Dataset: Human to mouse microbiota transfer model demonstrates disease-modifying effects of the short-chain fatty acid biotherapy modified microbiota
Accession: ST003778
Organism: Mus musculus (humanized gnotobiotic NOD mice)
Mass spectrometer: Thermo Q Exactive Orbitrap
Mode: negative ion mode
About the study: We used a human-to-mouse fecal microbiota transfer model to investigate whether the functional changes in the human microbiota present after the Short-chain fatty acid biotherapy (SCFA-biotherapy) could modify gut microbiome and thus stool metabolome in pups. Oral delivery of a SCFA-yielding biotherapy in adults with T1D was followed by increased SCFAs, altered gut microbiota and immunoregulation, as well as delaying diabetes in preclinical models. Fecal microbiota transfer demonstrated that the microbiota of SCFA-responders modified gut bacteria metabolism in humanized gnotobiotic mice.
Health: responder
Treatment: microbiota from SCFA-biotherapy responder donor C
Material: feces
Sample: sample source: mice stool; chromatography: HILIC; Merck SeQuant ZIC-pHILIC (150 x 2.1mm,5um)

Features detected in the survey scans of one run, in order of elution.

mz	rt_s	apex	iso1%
211.072	557	6.1e5	-
191.083	557	5.8e5	-
267.098	557	4.7e5	-
248.057	557	4.5e5	-
267.135	557	4.5e5	-
336.064	557	3.8e5	-
401.167	557	3.7e5	-
201.088	557	2.8e5	-
598.149	558	1.8e6	-
235.070	558	1.1e6	-
359.098	558	8.1e5	-
332.098	558	8.0e5	-
239.103	558	7.2e5	-
530.128	558	7.0e5	-
305.161	558	5.0e5	-
390.050	558	4.8e5	-
282.061	558	3.5e5	-
345.131	558	3.3e5	-
369.141	558	3.0e5	-
268.094	559	1.5e6	-
135.031	559	1.3e6	-
222.974	559	1.3e6	-
503.164	559	9.8e5	-
179.046	559	7.6e5	-
210.041	559	7.4e5	-
313.053	559	7.1e5	-
251.052	559	3.4e5	-
181.018	559	2.8e5	-
273.061	560	2.2e6	-
238.083	560	1.4e6	-
525.145	560	4.6e5	-
403.125	560	4.0e5	-
335.061	561	2.9e6	-
407.156	561	3.4e5	-
253.036	561	2.8e5	-
174.077	562	1.4e6	-
150.056	562	7.9e5	-
407.112	562	4.3e5	-
185.106	562	4.3e5	-
504.167	562	3.4e5	-
